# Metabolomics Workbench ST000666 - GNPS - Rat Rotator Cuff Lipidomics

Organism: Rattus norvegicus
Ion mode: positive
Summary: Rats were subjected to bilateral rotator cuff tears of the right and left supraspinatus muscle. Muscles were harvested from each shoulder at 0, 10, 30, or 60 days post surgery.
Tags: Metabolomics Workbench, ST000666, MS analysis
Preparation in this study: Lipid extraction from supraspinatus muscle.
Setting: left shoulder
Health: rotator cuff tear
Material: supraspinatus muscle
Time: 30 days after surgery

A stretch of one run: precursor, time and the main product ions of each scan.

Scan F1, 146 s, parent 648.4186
mz,intensity
184.0736,11
465.2329,6
487.2799,24
546.3526,38
562.3150,5
611.4782,9
622.3381,30
622.4084,16
628.3532,17
628.4872,100
648.4175,30

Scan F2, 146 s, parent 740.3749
mz,intensity
184.0725,12
487.2800,27
546.3522,100
590.3825,4
611.4809,7
622.3414,15
622.4114,7
628.3602,7
628.4946,46
648.1602,8
648.4183,44
740.3853,20

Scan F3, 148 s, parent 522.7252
mz,intensity
104.1075,5
136.9318,7
184.0731,45
192.9590,7
210.9684,6
238.9989,5
328.3182,5
341.3065,8
459.2187,31
460.2194,7
477.2293,100
478.2335,20
504.3464,5
506.3593,29
507.3631,8
520.2712,7

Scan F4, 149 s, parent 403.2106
mz,intensity
321.2105,100
339.2201,78
403.2116,20

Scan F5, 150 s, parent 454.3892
mz,intensity
321.2089,76
339.2215,100
362.2396,5
381.2648,5
403.2143,21
454.3889,30

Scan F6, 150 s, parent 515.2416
mz,intensity
148.8889,5
232.9832,15
250.9938,11
310.3139,7
341.3057,67
443.2531,14
461.2632,60
464.3130,13
482.3237,49
504.3059,87
515.2409,100

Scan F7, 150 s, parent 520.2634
mz,intensity
148.8878,4
232.9839,7
250.9931,18
269.0044,17
341.3055,26
443.2488,5
459.2264,10
461.2643,28
464.3171,10
477.2340,10
479.2002,9
482.3235,25
504.3055,43
515.2391,100
515.3772,6

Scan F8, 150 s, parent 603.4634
mz,intensity
269.0024,18
321.2093,79
339.2209,48
341.3044,21
443.2571,6
461.2655,30
464.3191,7
477.2306,37
479.2027,22
482.3250,31
497.2095,5
504.3078,38
515.2396,100
520.2762,51
520.3177,5
520.3462,5
603.4669,66

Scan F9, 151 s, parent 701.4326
mz,intensity
184.0727,4
321.2147,6
339.2192,4
567.3668,5
603.3231,4
603.4677,8
625.3147,18
625.4473,100
701.4373,84

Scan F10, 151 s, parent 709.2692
mz,intensity
324.9095,4
342.9167,5
427.0107,40
445.0230,55
625.4455,41
701.4392,100
709.2679,94

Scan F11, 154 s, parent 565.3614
mz,intensity
184.0735,7
195.0351,27
310.9967,5
329.0069,13
371.0540,100
371.2254,5
435.3045,21
532.3741,7
547.3586,11
550.3867,83
565.3642,9

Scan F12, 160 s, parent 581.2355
mz,intensity
149.0215,8
173.0484,2
177.0048,2
201.0467,5
219.0562,8
279.0926,29
279.1655,3
279.2873,2
279.3091,2
295.1088,2
337.0209,9
393.0869,7
439.3392,2
439.3681,1
440.3455,12
469.1184,6
525.1782,20
581.2432,100

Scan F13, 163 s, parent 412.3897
mz,intensity
59.0628,100
212.2015,4
217.0173,12
218.0213,12
301.2881,9
319.2985,23
336.3269,28
337.3120,4
354.2683,15
354.3364,39
355.3188,5
412.3898,76

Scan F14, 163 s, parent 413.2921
mz,intensity
59.0639,100
60.0671,11
217.0190,46
218.0206,28
232.9840,22
250.9935,27
269.0040,30
293.0039,30
301.2906,12
311.0146,21
319.2984,54
336.3238,74
353.2395,22
354.2722,12
354.3015,11
354.3374,79
355.3184,17
413.2908,60

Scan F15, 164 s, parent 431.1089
mz,intensity
195.0359,69
237.0825,100
269.0068,7
311.0163,7
311.2963,6
312.2991,15
412.3918,22
413.3253,37
413.3949,11
431.1136,6

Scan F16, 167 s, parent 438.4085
mz,intensity
59.0621,56
89.0602,10
133.0857,10
149.0226,8
177.1126,14
195.1225,6
239.1488,100
397.2548,7
397.2759,5
420.3426,9
421.2599,7
421.3502,38

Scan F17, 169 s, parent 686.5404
mz,intensity
184.0725,18
481.3515,26
508.3749,8
622.4096,100
686.5450,45

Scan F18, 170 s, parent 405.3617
mz,intensity
59.0624,10
195.0373,15
211.0302,5
247.2417,35
256.9657,8
265.2512,32
274.9715,7
283.2611,5
292.9815,7
297.2752,7
319.2960,6
339.2587,9
339.2901,100
357.0217,6
357.2083,8
357.2707,11
357.2993,37
357.3527,13

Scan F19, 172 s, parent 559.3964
mz,intensity
59.0628,38
195.0296,3
438.9803,5
454.9468,3
499.0201,3
559.3952,100

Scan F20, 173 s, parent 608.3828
mz,intensity
184.0718,23
309.2812,15
341.3058,17
449.2368,2
449.3606,9
467.3725,25
482.3209,4
489.2715,3
504.2630,3
510.2835,3
548.3344,8
559.2286,3
559.3256,5
559.3965,43
559.4520,8
559.4987,4
590.3831,6
608.3908,100

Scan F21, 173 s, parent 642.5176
mz,intensity
184.0730,8
309.2784,14
341.3078,16
449.3657,9
467.3776,27
510.2892,5
548.3405,7
559.3275,4
559.3905,9
559.4111,6
559.4620,5
590.3862,7
608.2457,5
608.2703,6
608.3943,97
608.4723,11
625.4882,23
642.5129,100

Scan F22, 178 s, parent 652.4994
mz,intensity
184.0722,4
309.2781,68
335.2925,4
341.3026,3
510.3895,3
511.3792,6
573.4435,3
594.3821,6
609.3575,5
616.1648,7
634.3268,3
635.3895,6
635.4674,15
652.5007,100

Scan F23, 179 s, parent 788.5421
mz,intensity
184.0724,15
309.2789,1
647.4886,1
652.1320,1
652.4028,2
652.5002,2
688.4479,1
770.5322,11
786.0499,1
788.5419,100

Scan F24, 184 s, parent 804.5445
mz,intensity
184.0722,14
768.5207,2
782.5698,25
786.5251,6
804.5392,100

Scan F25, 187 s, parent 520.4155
mz,intensity
239.1481,6
294.3172,5
309.2799,63
311.2924,7
312.3279,6
400.3783,11
448.3208,5
449.3842,100
466.2731,5
466.3293,24
466.4123,61
503.3892,9
520.4183,25

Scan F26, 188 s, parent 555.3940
mz,intensity
253.2517,24
271.2601,6
283.2644,9
327.2896,100
345.3003,20

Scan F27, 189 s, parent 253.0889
mz,intensity
59.0630,44
116.9677,37
195.0357,100
253.0870,6

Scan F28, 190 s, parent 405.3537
mz,intensity
195.0352,28
323.2251,59
327.2873,11
329.0086,8
341.2355,66
359.2463,4
364.2507,8
367.2826,100
371.0547,25

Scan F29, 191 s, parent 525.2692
mz,intensity
184.0716,7
195.0358,10
323.2268,44
327.2902,6
341.2371,100
355.2473,7
359.2452,10
364.2505,9
367.2820,42
371.0539,11
383.2907,5
391.2109,9
405.2290,35
405.2942,4
405.3540,5
465.2486,45
525.2697,15

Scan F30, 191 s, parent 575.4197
mz,intensity
195.0352,23
250.9916,4
310.9944,5
329.0077,17
371.0543,100
465.2479,5
517.2568,25
525.3749,4
565.0882,8
565.3668,12
575.4116,24

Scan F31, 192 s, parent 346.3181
mz,intensity
57.0718,10
58.0749,5
71.0880,10
85.1011,6
95.0856,4
217.0157,59
254.2566,28
271.2641,5
272.2686,9
327.2833,6
328.2931,100

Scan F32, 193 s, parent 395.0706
mz,intensity
140.9863,6
201.0436,55
217.0171,17
219.0543,26
254.2538,13
272.2646,6
323.2263,44
327.2300,6
328.2918,87
341.2374,100
342.2343,7
346.3036,13
359.2463,10
383.2473,17
383.2732,7
383.3173,13
383.3360,15
395.0730,30

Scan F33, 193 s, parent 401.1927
mz,intensity
201.0468,46
217.0143,11
219.0515,54
253.2495,7
254.2577,11
271.2660,14
289.0700,8
312.2940,10
323.2312,30
328.2928,100
341.2362,92
359.2539,17
378.3297,12
383.2555,14
383.2762,9
383.3242,17
395.0735,46
401.1952,45

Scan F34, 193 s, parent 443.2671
mz,intensity
175.0460,5
217.0172,75
232.9901,4
309.2098,56
323.2270,31
327.2208,43
341.2377,26
345.2285,3
361.2809,4
383.2495,21
395.0631,4
401.2001,4
401.3842,4
411.0481,17
427.2504,4
427.2972,10
427.3343,8
443.2679,100

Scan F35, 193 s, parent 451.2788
mz,intensity
59.0645,7
217.0193,32
309.2097,45
323.2243,20
327.2217,100
341.2379,42
341.2633,4
342.2428,6
345.2310,6
359.2519,5
383.2477,25
401.1935,4
411.0424,5
427.2966,4
443.2694,96
443.3468,13
451.2791,5

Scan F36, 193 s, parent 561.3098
mz,intensity
217.0181,100
309.2134,32
323.2320,14
327.2216,84
329.2547,7
341.2366,49
345.2266,24
355.2427,7
359.2463,8
367.2825,6
369.2647,9
383.2515,21
411.0350,6
427.3372,8
443.2666,89
443.3752,5
451.2799,15
561.3177,12

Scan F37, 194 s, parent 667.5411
mz,intensity
217.0181,46
250.9919,21
269.0008,18
309.2109,74
323.2288,37
327.2195,100
341.2341,35
383.2475,25
443.2676,69
503.2410,69
517.2527,27
561.3141,24
561.3751,17
577.2764,54
577.2965,20
607.5010,22
637.3035,28
637.4194,19

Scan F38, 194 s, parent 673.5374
mz,intensity
309.2109,11
323.2252,5
327.2215,21
329.2435,6
341.2394,5
383.2497,5
503.2384,6
577.2814,8
667.5200,100

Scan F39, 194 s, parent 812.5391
mz,intensity
184.0710,16
309.2120,4
327.2216,12
329.2438,7
341.2333,4
383.2480,5
443.2606,5
503.2419,3
577.2731,4
617.1808,10
618.1807,32
637.3026,4
667.5181,55
673.4728,3
673.5203,6
673.5441,3
794.5336,3
812.5414,100

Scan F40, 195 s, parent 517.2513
mz,intensity
148.8904,4
232.9800,10
250.9930,7
269.0045,4
323.2263,48
329.3034,15
341.2356,100
355.2495,9
359.2499,8
364.2208,4
517.2538,57

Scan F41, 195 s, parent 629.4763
mz,intensity
184.0726,17
323.2259,4
341.2361,7
517.2540,15
534.3914,7
552.4023,100
629.4832,17

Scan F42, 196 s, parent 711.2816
mz,intensity
184.0737,3
269.0049,4
324.9121,3
342.9158,5
360.9298,3
427.0103,48
445.0226,58
517.2562,6
534.3943,5
552.4020,46
629.3963,4
629.4829,23
711.2830,100

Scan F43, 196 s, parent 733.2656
mz,intensity
269.0023,5
342.9202,7
360.9304,8
427.0118,33
445.0231,100
448.9950,27
552.4042,22
629.4833,10
711.2822,99
711.4848,12
733.2690,18

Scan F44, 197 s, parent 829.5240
mz,intensity
184.0721,100
185.0739,6
427.0144,4
445.0206,11
448.9975,12
634.1780,15
635.2006,5
646.4938,5
711.2854,21
711.4814,5
733.2697,8
733.5018,5
770.4848,4
792.5345,9
810.5342,21
810.5787,5
811.5400,8
825.9014,4

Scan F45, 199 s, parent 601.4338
mz,intensity
59.0625,8
336.2900,8
413.3198,46
481.2160,2
525.3724,25
541.2420,3
543.2701,2
543.3834,17
601.4359,100

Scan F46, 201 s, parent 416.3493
mz,intensity
316.3001,16
339.2916,2
381.3000,6
398.3422,46
416.3521,100

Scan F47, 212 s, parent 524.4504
mz,intensity
177.1101,5
184.0721,58
239.0005,8
283.1759,8
313.3077,7
341.3044,6
343.2077,8
343.2640,8
343.3197,30
363.2831,6
383.3436,3
463.2775,6
464.1864,3
464.2741,15
489.4165,6
506.3642,15
507.4240,65
524.4528,100

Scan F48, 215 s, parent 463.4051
mz,intensity
275.2733,13
293.2808,10
310.3104,100
439.2800,6
439.3158,17
439.3546,6

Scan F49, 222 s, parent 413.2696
mz,intensity
59.0643,7
148.8901,7
195.0388,5
217.0166,5
232.9825,15
250.9936,13
267.2676,10
269.0028,23
293.0038,18
301.1434,12
311.0139,40
329.0278,5
341.3051,48
352.9366,5
359.2234,8
359.3173,14
359.3719,10
413.2672,100

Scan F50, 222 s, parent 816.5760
mz,intensity
184.0728,17
413.2675,2
716.4847,1
798.5644,17
813.9922,1
816.5754,100

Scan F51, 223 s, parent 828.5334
mz,intensity
184.0727,13
798.5631,6
810.5319,5
816.5735,35
828.5399,100

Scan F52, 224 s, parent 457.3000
mz,intensity
345.1623,7
347.3153,37
365.3181,6
383.3309,10
396.9958,6
401.2237,30
401.3426,100
433.3874,9
450.4149,9

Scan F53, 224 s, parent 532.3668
mz,intensity
59.0621,7
289.1078,5
314.9829,8
333.0022,7
341.2361,8
345.1616,30
347.3157,30
365.3166,8
383.3292,9
396.9817,8
401.2255,72
401.3421,100
433.3904,14
450.2683,6
450.4153,10
457.2876,78
515.3560,5
532.3627,46

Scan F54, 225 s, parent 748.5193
mz,intensity
184.0714,5
401.2224,16
401.3424,20
450.4132,4
457.2877,11
467.3753,8
507.4116,8
532.2950,4
532.3742,26
532.4321,4
571.4662,5
589.4846,30
607.4958,14
630.4088,7
630.4409,4
712.4858,4
730.5038,23
748.5150,100

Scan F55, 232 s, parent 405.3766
mz,intensity
149.0228,100
167.0328,14
195.0347,17
196.0410,7
197.0411,11
211.0299,4
279.1609,20
319.2990,13
336.3263,18
348.9605,5
373.0596,12
387.0407,5
390.9646,7
391.2834,47
405.3753,85

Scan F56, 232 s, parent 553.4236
mz,intensity
59.0634,28
195.0373,11
237.2316,5
279.1583,5
387.3447,4
391.2770,7
391.2979,9
405.2262,4
405.2791,8
405.3269,6
405.3742,100
405.4189,46
428.3667,7
553.4185,68

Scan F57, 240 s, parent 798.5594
mz,intensity
184.0724,23
639.5005,7
657.5043,3
780.5562,54
798.5589,100

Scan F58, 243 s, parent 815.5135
mz,intensity
184.0728,38
603.0309,6
621.0412,5
674.5142,5
782.5649,100
797.5587,4

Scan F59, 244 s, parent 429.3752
mz,intensity
149.0226,31
165.0926,7
167.0311,5
195.0357,12
279.1620,17
301.1419,11
311.0148,11
324.3190,6
371.0541,30
391.2828,33
413.2303,5
413.2669,100
429.3751,7

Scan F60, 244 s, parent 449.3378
mz,intensity
59.0633,100
149.0227,6
195.0365,15
268.9537,4
269.0020,5
279.1547,11
301.1535,4
311.0134,5
329.0077,5
371.0549,27
391.2833,18
413.2674,73
429.3727,16
449.3355,33

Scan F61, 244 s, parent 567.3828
mz,intensity
195.0362,3
279.1601,4
338.3048,9
370.3533,4
371.0538,8
372.0596,4
373.0670,3
391.2875,5
413.2660,19
415.3380,30
429.3286,2
429.3760,3
449.3379,9
449.3634,2
509.2975,9
527.3836,18
545.4006,6
567.3796,100

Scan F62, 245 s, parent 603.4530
mz,intensity
59.0630,8
370.3588,5
371.0574,5
373.0601,5
413.2706,8
415.3364,18
509.3019,10
527.3849,16
567.3782,100
603.4531,41

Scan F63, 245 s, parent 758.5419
mz,intensity
184.0729,100
413.2629,6
415.3332,18
509.2963,5
527.3838,10
545.4001,6
567.3807,62
603.4479,48
603.5255,4
740.5225,31
740.5631,4

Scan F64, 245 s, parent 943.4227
mz,intensity
184.0723,16
567.3798,9
603.4513,7
740.5212,12
758.4805,5
758.5647,100
943.4172,19

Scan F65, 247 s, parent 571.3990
mz,intensity
165.0921,1
195.0346,2
203.1066,1
268.1429,1
364.3241,2
377.0702,1
383.3326,1
413.2613,1
415.3661,1
427.3563,3
441.3557,10
444.3842,23
462.2552,1
462.3261,1
462.3941,23
498.1544,1
553.4032,8
571.3978,100

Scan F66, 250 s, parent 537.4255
mz,intensity
59.0633,30
153.0545,6
293.2143,6
307.2289,6
321.2421,6
335.2640,7
419.3518,38
461.3653,17
479.2476,5
479.3750,98
537.4267,100

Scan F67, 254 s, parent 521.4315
mz,intensity
59.0637,16
184.0730,1
195.0368,3
195.0498,1
200.1662,1
223.0243,1
348.9766,1
401.3483,2
443.3477,1
461.1937,4
461.2923,2
461.3444,1
463.3533,2
479.1308,1
503.3668,3
503.4727,1
504.3068,2
521.4288,100

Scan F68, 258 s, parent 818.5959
mz,intensity
184.0726,19
778.5306,2
788.5455,7
796.5470,36
800.5790,22
818.5924,100

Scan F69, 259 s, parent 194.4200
mz,intensity
88.9369,21
114.9509,6
116.9676,100
134.9773,5
135.0433,7
152.9887,6

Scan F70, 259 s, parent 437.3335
mz,intensity
59.0634,7
195.0360,13
239.0028,4
239.1378,11
377.2732,100
378.2755,4
395.2826,22

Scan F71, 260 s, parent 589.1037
mz,intensity
201.0434,7
219.0538,5
250.9947,5
269.0041,10
377.2726,7
395.0738,20
571.3012,100

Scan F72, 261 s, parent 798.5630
mz,intensity
184.0727,20
395.0742,5
571.3007,9
639.4956,2
657.5106,2
738.5776,2
780.5518,39
798.5631,100

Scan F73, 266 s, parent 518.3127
mz,intensity
59.0611,4
180.9763,14
360.3112,31
360.3285,100
518.3124,56

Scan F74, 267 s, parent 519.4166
mz,intensity
59.0624,36
180.9780,8
182.1536,12
195.0361,9
198.9813,3
199.1838,9
360.3281,30
361.3240,3
361.3391,4
443.3503,2
458.3070,2
459.2874,4
461.3662,3
501.3333,4
501.3633,2
502.4584,4
519.4164,100
